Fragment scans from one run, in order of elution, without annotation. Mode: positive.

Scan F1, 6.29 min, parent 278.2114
m=66.0683 i=20
m=101.0600 i=32
m=102.8996 i=17
m=104.9064 i=17
m=127.9044 i=18
m=169.9329 i=32
m=192.1746 i=28
m=202.0777 i=756
m=203.0827 i=148
m=213.9229 i=62
m=218.1662 i=22
m=236.9390 i=41
m=246.1851 i=55
m=260.2021 i=24
m=278.2114 i=999

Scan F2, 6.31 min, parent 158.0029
m=78.9971 i=21
m=97.0075 i=127
m=106.9919 i=194
m=120.0235 i=23
m=125.0025 i=999
m=130.0079 i=58
m=140.1073 i=17
m=148.0185 i=187
m=152.9975 i=16
m=158.0027 i=99

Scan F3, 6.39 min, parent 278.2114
m=54.9117 i=19
m=67.0215 i=21
m=153.1501 i=30
m=153.1576 i=34
m=153.1911 i=18
m=202.0777 i=711
m=203.0820 i=109
m=205.0851 i=20
m=213.9226 i=85
m=236.9393 i=27
m=246.1853 i=81
m=278.2114 i=999

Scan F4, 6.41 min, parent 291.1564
m=54.0786 i=15
m=67.0544 i=13
m=76.0065 i=14
m=95.0489 i=16
m=137.0457 i=15
m=163.1116 i=12
m=189.1271 i=13
m=202.0777 i=326
m=203.0841 i=59
m=214.9746 i=12
m=273.1480 i=19
m=273.1841 i=31
m=291.1566 i=999

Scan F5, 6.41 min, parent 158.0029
m=78.9972 i=14
m=97.0076 i=113
m=106.9919 i=193
m=114.9717 i=10
m=120.0236 i=24
m=125.0025 i=999
m=130.0080 i=57
m=148.0185 i=183
m=158.0027 i=101

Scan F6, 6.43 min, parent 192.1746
m=46.0246 i=7
m=47.0565 i=6
m=48.9705 i=6
m=53.8969 i=7
m=60.8964 i=7
m=78.0444 i=7
m=107.0491 i=10
m=126.8508 i=7
m=127.0322 i=8
m=136.0758 i=15
m=146.1046 i=7
m=186.1066 i=11
m=192.1746 i=999

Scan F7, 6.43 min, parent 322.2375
m=91.0434 i=27
m=107.9524 i=32
m=112.1063 i=25
m=202.0777 i=999
m=203.0842 i=143
m=229.7973 i=34
m=304.2276 i=69
m=322.2375 i=330

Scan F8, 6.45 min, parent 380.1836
m=70.8932 i=35
m=115.0106 i=29
m=148.0196 i=31
m=202.0777 i=999
m=203.0847 i=214
m=376.6652 i=31

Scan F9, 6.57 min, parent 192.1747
m=69.0699 i=30
m=133.0648 i=53
m=146.1047 i=34
m=149.0542 i=36
m=158.0597 i=47
m=164.1147 i=51
m=164.1442 i=26
m=170.7944 i=30
m=192.1747 i=999

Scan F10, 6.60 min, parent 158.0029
m=55.0542 i=18
m=78.9971 i=15
m=83.0854 i=18
m=84.0887 i=14
m=97.0075 i=119
m=97.1012 i=11
m=98.1043 i=50
m=106.9919 i=172
m=120.0235 i=30
m=125.0025 i=999
m=125.0958 i=11
m=126.0993 i=46
m=130.0079 i=52
m=148.0184 i=187
m=152.9973 i=12
m=158.0027 i=106

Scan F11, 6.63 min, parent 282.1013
m=63.0355 i=26
m=100.0098 i=33
m=123.0801 i=28
m=139.0516 i=26
m=202.0777 i=999
m=203.0192 i=28
m=203.0840 i=130
m=227.0591 i=66
m=241.0751 i=60
m=245.0699 i=28
m=259.0853 i=601
m=275.7719 i=30
m=277.0958 i=234
m=282.1018 i=144

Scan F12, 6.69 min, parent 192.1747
m=66.0890 i=14
m=70.8866 i=14
m=144.0416 i=13
m=164.1062 i=17
m=166.9590 i=14
m=192.1746 i=999

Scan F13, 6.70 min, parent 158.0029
m=78.9971 i=11
m=97.0076 i=118
m=106.9919 i=187
m=120.0236 i=21
m=125.0025 i=999
m=130.0079 i=66
m=148.0186 i=194
m=152.9974 i=18
m=158.0028 i=124

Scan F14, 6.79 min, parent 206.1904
m=48.0381 i=11
m=48.0396 i=13
m=67.0742 i=11
m=88.0216 i=15
m=116.0529 i=59
m=128.8781 i=11
m=178.1223 i=11
m=202.0777 i=352
m=203.0830 i=58
m=206.1904 i=999

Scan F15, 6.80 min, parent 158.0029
m=78.9971 i=14
m=97.0076 i=107
m=106.9920 i=188
m=120.0237 i=11
m=125.0025 i=999
m=130.0078 i=47
m=147.0231 i=10
m=148.0185 i=195
m=152.9976 i=13
m=158.0028 i=107

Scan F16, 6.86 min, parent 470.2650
m=62.9590 i=23
m=66.0889 i=29
m=96.9803 i=21
m=202.0777 i=999
m=203.0831 i=132
m=251.9918 i=21
m=257.1296 i=28
m=258.0982 i=22
m=285.1241 i=26
m=309.3077 i=20
m=311.8729 i=26
m=317.1499 i=43
m=338.3708 i=22
m=341.9354 i=26
m=361.3095 i=27
m=408.2184 i=92
m=470.2654 i=291

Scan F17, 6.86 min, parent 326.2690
m=61.9413 i=24
m=79.9404 i=24
m=100.1121 i=118
m=109.1009 i=34
m=154.1222 i=42
m=186.1490 i=74
m=202.0777 i=999
m=203.0828 i=215
m=268.2103 i=21
m=268.2269 i=141
m=326.2689 i=809

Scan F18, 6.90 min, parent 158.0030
m=78.9971 i=18
m=97.0075 i=123
m=106.9919 i=183
m=120.0234 i=20
m=125.0025 i=999
m=130.0079 i=61
m=148.0184 i=224
m=158.0028 i=112

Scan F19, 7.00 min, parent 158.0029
m=78.9971 i=18
m=97.0076 i=100
m=106.9919 i=170
m=120.0236 i=19
m=125.0025 i=999
m=130.0079 i=57
m=147.0228 i=10
m=148.0186 i=198
m=152.9972 i=12
m=158.0029 i=114

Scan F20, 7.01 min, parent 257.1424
m=60.9226 i=10
m=67.0701 i=10
m=93.0281 i=11
m=105.0697 i=11
m=107.0853 i=12
m=200.0764 i=381
m=201.0805 i=500
m=202.0777 i=375
m=203.0837 i=69
m=229.1416 i=13
m=257.1423 i=999

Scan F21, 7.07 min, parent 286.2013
m=62.0018 i=34
m=62.0038 i=34
m=62.0592 i=34
m=65.0598 i=37
m=158.1665 i=37
m=202.0777 i=999
m=203.0829 i=209
m=261.1070 i=36
m=283.3497 i=36
m=286.1993 i=67

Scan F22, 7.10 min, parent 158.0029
m=78.9970 i=30
m=97.0075 i=100
m=106.9919 i=333
m=120.0237 i=11
m=125.0025 i=999
m=130.0079 i=58
m=143.0131 i=10
m=147.0233 i=17
m=148.0185 i=192
m=152.9978 i=12
m=158.0027 i=101

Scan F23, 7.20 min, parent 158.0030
m=78.9968 i=41
m=97.0075 i=122
m=106.9919 i=318
m=120.0236 i=21
m=125.0025 i=999
m=130.0079 i=74
m=148.0185 i=198
m=152.9973 i=10
m=158.0029 i=123

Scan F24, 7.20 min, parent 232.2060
m=52.9667 i=19
m=60.8892 i=20
m=174.1279 i=32
m=202.0777 i=649
m=203.0839 i=118
m=232.2058 i=999

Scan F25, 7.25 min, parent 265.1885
m=69.0697 i=37
m=83.0856 i=40
m=97.0649 i=43
m=109.0649 i=38
m=111.0135 i=31
m=119.0857 i=47
m=121.0647 i=41
m=131.0857 i=49
m=135.0805 i=101
m=137.9355 i=32
m=153.0790 i=35
m=186.0783 i=33
m=187.1487 i=44
m=189.1272 i=49
m=191.1432 i=113
m=201.1277 i=32
m=201.1641 i=35
m=202.0777 i=999
m=203.0829 i=159
m=207.1364 i=42
m=221.8571 i=33
m=233.1538 i=177
m=244.0046 i=31
m=247.1327 i=231
m=247.1684 i=48
m=265.1909 i=403

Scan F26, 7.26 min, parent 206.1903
m=87.9029 i=27
m=108.9946 i=27
m=112.9098 i=29
m=116.0530 i=189
m=160.1202 i=28
m=202.0777 i=999
m=203.0822 i=200
m=206.1902 i=866

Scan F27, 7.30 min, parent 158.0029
m=78.9971 i=26
m=97.0075 i=98
m=102.0914 i=17
m=106.9919 i=321
m=120.0237 i=26
m=125.0025 i=999
m=130.0081 i=68
m=139.0191 i=11
m=147.0228 i=14
m=148.0186 i=180
m=158.0028 i=120

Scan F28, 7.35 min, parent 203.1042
m=177.1615 i=5
m=203.1042 i=999

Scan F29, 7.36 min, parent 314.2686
m=63.9193 i=29
m=140.1812 i=28
m=147.9688 i=27
m=172.1335 i=103
m=202.0777 i=999
m=203.0810 i=140
m=241.1842 i=30
m=291.0283 i=35
m=303.8347 i=28

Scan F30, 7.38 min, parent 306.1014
m=85.0047 i=30
m=99.9152 i=26
m=135.9349 i=28
m=202.0777 i=999
m=203.0839 i=147
m=262.8333 i=26
m=271.0517 i=29
m=283.0851 i=187
m=301.0952 i=66
m=306.1019 i=53

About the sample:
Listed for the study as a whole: Synechococcus, environmental samples
Acquired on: Orbitrap Exploris 480
Study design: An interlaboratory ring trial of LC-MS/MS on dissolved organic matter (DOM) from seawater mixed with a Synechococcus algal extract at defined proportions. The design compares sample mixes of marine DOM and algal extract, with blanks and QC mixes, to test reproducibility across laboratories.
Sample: material: algal extract only; method: Pos mode, MS2, Orbitrap Exploris 480, C18
Title: DOM Interlab Ring Trial LCMS - Lab 26
